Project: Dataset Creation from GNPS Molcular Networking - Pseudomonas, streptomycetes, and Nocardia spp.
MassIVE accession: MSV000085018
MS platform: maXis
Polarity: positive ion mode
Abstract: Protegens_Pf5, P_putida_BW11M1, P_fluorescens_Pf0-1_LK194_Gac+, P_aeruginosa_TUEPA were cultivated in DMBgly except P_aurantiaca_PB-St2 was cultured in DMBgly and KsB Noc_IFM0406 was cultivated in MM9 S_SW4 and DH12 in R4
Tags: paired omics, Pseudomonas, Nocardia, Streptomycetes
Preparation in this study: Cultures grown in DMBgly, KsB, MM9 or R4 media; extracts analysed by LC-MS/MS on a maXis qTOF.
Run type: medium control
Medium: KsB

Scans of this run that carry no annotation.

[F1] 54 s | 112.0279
ms2 = [(56.9650,15),(82.9804,26),(86.9918,4),(110.0603,100)]

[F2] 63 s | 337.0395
ms2 = [(89.0601,4),(131.0019,41),(149.0131,18),(151.0081,100),(169.0190,26),(223.0497,6),(244.9953,52),(263.0049,73)]

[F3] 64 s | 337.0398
ms2 = [(131.0019,49),(149.0122,30),(151.0083,100),(169.0185,39),(170.0217,7),(198.9903,6),(223.0493,6),(244.9952,61),(263.0061,75),(264.0068,5)]

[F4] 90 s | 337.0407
ms2 = [(131.0020,36),(149.0129,22),(151.0084,100),(169.0189,36),(223.0507,6),(244.9947,41),(263.0059,51)]

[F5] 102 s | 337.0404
ms2 = [(131.0022,56),(149.0119,20),(151.0082,100),(169.0188,33),(223.0518,6),(229.9545,5),(244.9953,64),(263.0045,60),(264.0083,4)]

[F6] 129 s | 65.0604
ms2 = [(56.0466,30),(59.0484,100)]

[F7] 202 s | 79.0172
ms2 = [(55.9811,5),(58.0653,5),(60.9741,12),(61.0093,8),(62.9902,14),(63.9980,100),(65.9937,10),(70.0118,4)]

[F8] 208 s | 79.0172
ms2 = [(60.9739,18),(60.9861,10),(61.0064,7),(61.0100,8),(63.9977,100),(65.9940,11),(74.9375,6)]

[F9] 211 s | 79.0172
ms2 = [(56.9635,8),(62.9697,5),(62.9901,5),(63.9976,100),(65.9650,8),(65.9937,9),(72.9368,7),(79.0211,34)]

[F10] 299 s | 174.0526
ms2 = [(83.0491,9),(101.0608,4),(130.0655,100),(131.0692,7),(132.0445,23),(157.0762,4),(158.0603,44)]

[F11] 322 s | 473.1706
ms2 = [(84.9601,9),(195.1133,22),(197.0930,4),(249.1218,4),(277.1199,4),(279.0662,34),(280.0687,4),(283.0721,5),(283.0870,11),(283.1063,8),(297.0766,100),(298.0798,14),(301.0986,19),(315.0871,32),(316.0911,5)]

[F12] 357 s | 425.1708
ms2 = [(84.9599,58),(171.1133,6),(197.1290,36),(198.1331,5),(209.0603,38),(215.1398,4),(227.0711,44),(227.1398,43),(228.0746,5),(228.1436,7),(239.0880,5),(245.0813,47),(246.0847,5),(255.0659,39),(257.0946,18),(258.1216,10),(259.1084,12),(261.1240,7),(263.0929,23),(264.0948,5),(273.0766,100),(274.0800,11),(275.1098,15),(291.0873,79),(292.0893,8),(319.1165,4),(403.1929,5)]

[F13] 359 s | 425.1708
ms2 = [(84.9599,52),(171.1133,6),(197.1293,47),(198.1321,6),(209.0602,32),(227.0711,42),(227.1397,56),(228.1430,8),(239.0883,5),(245.0813,44),(255.0659,38),(256.0697,4),(257.0930,13),(258.1221,15),(259.1084,13),(261.1238,4),(263.0923,26),(273.0765,100),(274.0800,12),(275.1098,13),(291.0874,69),(292.0909,8)]

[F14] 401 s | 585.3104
ms2 = [(227.1396,100),(228.1429,13),(359.1796,52),(359.6808,21),(360.1602,4),(360.1823,6),(473.2086,8),(491.2188,43),(492.2221,11),(493.1805,5),(509.2295,34),(510.2325,9)]

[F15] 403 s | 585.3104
ms2 = [(227.1395,100),(228.1432,13),(265.0869,4),(359.1794,57),(359.6810,24),(360.1599,6),(360.1818,7),(473.2083,8),(491.2186,44),(492.2223,11),(493.1805,6),(509.2292,32),(510.2323,9)]

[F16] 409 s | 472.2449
ms2 = [(227.1396,11),(249.1217,100),(250.1249,11),(251.0833,6)]

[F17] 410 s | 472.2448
ms2 = [(227.1397,12),(249.1217,100),(250.1250,11),(251.0833,6)]

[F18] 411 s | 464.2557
ms2 = [(86.0604,5),(227.1396,100),(228.1429,12),(240.0986,24),(360.1963,8),(360.6981,5)]

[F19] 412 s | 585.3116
ms2 = [(227.1396,91),(228.1429,12),(256.0997,4),(264.1243,5),(265.0869,5),(359.1796,41),(359.6812,18),(360.1604,10),(360.1809,4),(361.1899,6),(362.1884,64),(362.6898,26),(363.1907,5),(368.1848,100),(368.6865,41),(369.1879,11),(491.2189,17),(492.2225,4),(497.2365,13),(509.2296,26),(510.2324,7),(515.2467,8)]

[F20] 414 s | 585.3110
ms2 = [(227.1397,58),(228.1431,8),(264.1243,5),(359.1796,29),(359.6813,13),(361.1901,6),(362.1884,71),(362.6901,27),(363.1913,6),(368.1849,100),(368.6865,42),(369.1878,11),(491.2192,10),(497.2364,9),(509.2296,17),(510.2330,4),(515.2470,9)]

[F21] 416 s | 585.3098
ms2 = [(227.1397,52),(228.1429,7),(264.1241,4),(359.1797,27),(359.6812,12),(361.1902,6),(362.1883,70),(362.6900,26),(363.1909,6),(368.1849,100),(368.6866,41),(369.1878,10),(491.2194,8),(497.2362,8),(509.2298,16),(515.2474,8)]

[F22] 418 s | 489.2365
ms2 = [(120.0811,5),(215.1185,11),(227.1395,40),(228.1430,7),(233.1288,6),(261.1239,100),(262.1273,24)]

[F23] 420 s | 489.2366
ms2 = [(120.0811,6),(215.1184,12),(227.1395,39),(228.1429,7),(233.1292,6),(261.1239,100),(262.1273,25)]

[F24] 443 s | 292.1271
ms2 = [(70.0648,8),(125.0718,5),(131.0023,7),(137.0681,8),(149.0122,4),(169.0760,6),(181.0974,100),(182.1005,9),(219.0432,8),(229.1003,6),(237.0556,18),(251.0826,9),(255.0659,17),(267.0463,8),(285.0595,15),(292.1277,90)]

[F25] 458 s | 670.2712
ms2 = [(261.1241,59),(262.1272,9),(280.0978,100),(281.1004,7),(413.1652,40),(413.6667,20),(414.1684,6),(565.2051,16),(566.2079,5),(583.2156,21),(584.2189,6)]

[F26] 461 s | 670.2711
ms2 = [(261.1242,49),(262.1274,7),(280.0978,100),(281.1005,7),(412.1675,4),(413.1652,52),(413.6666,26),(414.1681,6),(565.2048,12),(583.2162,20),(584.2188,7)]

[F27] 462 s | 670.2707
ms2 = [(261.1240,50),(262.1274,8),(280.0977,100),(281.1010,7),(412.1671,4),(413.1648,58),(413.6667,27),(414.1682,7),(565.2056,11),(583.2158,22),(584.2189,7)]

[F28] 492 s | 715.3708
ms2 = [(295.0973,51),(296.1007,7),(313.1078,100),(314.1111,14),(317.1020,5),(331.1184,34),(332.1218,5),(505.2345,16),(506.2381,5)]

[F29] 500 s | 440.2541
ms2 = [(183.1132,37),(211.1445,86),(212.1479,10),(231.1167,15),(232.1087,12),(233.1264,100),(234.1298,9)]

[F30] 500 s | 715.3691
ms2 = [(295.0972,72),(296.1005,10),(313.1077,100),(314.1110,16),(317.1013,4),(331.1184,32),(332.1217,5),(505.2342,18),(506.2377,5)]

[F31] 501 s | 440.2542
ms2 = [(183.1132,28),(211.1445,73),(212.1479,9),(231.1167,11),(232.1086,15),(233.1265,100),(234.1299,9)]

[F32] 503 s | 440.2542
ms2 = [(183.1133,19),(211.1445,55),(212.1479,7),(231.1166,8),(232.1087,15),(233.1265,100),(234.1297,8)]

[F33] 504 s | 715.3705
ms2 = [(295.0972,73),(296.1006,10),(313.1078,100),(314.1110,15),(331.1182,33),(332.1216,5),(505.2343,19),(506.2379,6)]

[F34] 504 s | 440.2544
ms2 = [(183.1133,15),(211.1445,48),(212.1478,6),(231.1168,7),(232.1087,12),(233.1265,100),(234.1300,8)]

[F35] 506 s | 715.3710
ms2 = [(295.0971,62),(296.1003,9),(313.1076,100),(314.1109,15),(331.1183,34),(332.1214,5),(505.2343,17),(506.2373,5)]

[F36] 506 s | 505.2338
ms2 = [(84.9600,8),(211.1447,11),(249.0914,8),(267.1024,11),(282.1245,6),(285.1131,14),(295.0968,32),(296.1008,5),(297.1294,7),(300.1350,14),(303.1233,9),(313.1078,100),(314.1111,12),(317.1294,5),(331.1184,41),(332.1212,5)]

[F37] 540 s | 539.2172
ms2 = [(211.1449,10),(245.1287,11),(253.9990,10),(267.1107,14),(282.0664,5),(283.0760,37),(284.0800,5),(294.1443,4),(299.1009,26),(301.0868,81),(302.0908,13),(313.1048,5),(319.0971,30),(320.1000,4),(327.2340,14),(329.0816,100),(330.0846,18),(347.0923,28),(348.0946,4)]

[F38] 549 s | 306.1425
ms2 = [(77.0058,5),(137.0688,6),(263.2050,6),(304.1339,100),(306.1432,68)]

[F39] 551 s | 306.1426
ms2 = [(137.0690,5),(263.2047,5),(304.1338,100),(306.1430,63)]

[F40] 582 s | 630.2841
ms2 = [(245.1290,16),(264.1025,100),(265.1055,7),(367.0707,5),(385.0814,6),(389.1722,22),(389.6737,11),(403.0918,8),(551.2254,10)]

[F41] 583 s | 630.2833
ms2 = [(245.1290,13),(264.1026,100),(265.1054,7),(367.0703,5),(385.0817,5),(389.1722,16),(389.6741,7),(403.0919,8),(551.2257,9)]

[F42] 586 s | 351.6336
ms2 = [(120.0451,7),(130.0664,13),(213.1608,22),(229.1991,25),(245.1286,15),(263.2050,16),(267.1003,8),(267.1070,8),(283.0760,13),(285.1102,10),(287.1065,8),(301.0859,34),(302.0906,6),(303.1201,16),(305.2507,6),(307.1039,9),(307.2317,7),(308.1062,6),(309.2198,9),(313.1036,100),(314.1058,22),(319.0970,14),(325.1151,8),(326.1177,13),(327.1103,17),(331.0962,11),(331.1142,22),(332.1191,7)]

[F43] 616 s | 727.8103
ms2 = [(130.0656,12),(284.1402,76),(285.1433,16),(303.1139,100),(304.1162,9),(611.2366,19),(612.2402,7),(629.2479,23),(630.2509,8)]

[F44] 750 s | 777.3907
ms2 = [(89.0597,1),(130.0661,1),(373.1668,2),(374.1691,1),(567.2467,1),(749.3984,1),(777.3920,100)]

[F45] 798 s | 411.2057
ms2 = [(225.0805,54),(226.0841,6),(243.0910,100),(244.0942,11),(261.1019,28),(317.1282,4)]

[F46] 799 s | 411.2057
ms2 = [(225.0805,56),(226.0843,8),(243.0911,100),(244.0948,12),(261.1017,29)]

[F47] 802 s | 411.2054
ms2 = [(225.0805,52),(226.0843,5),(243.0912,100),(244.0945,11),(261.1016,30)]

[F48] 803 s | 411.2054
ms2 = [(225.0804,50),(226.0837,6),(243.0910,100),(244.0945,11),(261.1017,31),(317.1277,5)]

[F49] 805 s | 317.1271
ms2 = [(225.0805,48),(226.0842,6),(243.0912,100),(244.0951,11),(261.1016,27),(299.2381,5),(301.0986,7),(315.1785,6),(317.1306,5)]

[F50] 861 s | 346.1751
ms2 = [(95.0864,4),(187.1118,6),(191.0707,5),(195.1145,5),(211.1470,6),(232.1138,10),(253.1959,9),(260.0674,13),(261.0754,7),(276.1346,5),(295.2066,13),(304.1299,100),(305.1332,19),(318.1809,8),(330.2433,5),(346.1770,15)]

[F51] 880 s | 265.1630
ms2 = [(220.1336,6),(221.1172,6),(222.1240,100),(223.1286,13),(236.1761,6),(245.0711,8),(248.1299,4),(248.1660,4),(263.0816,26)]
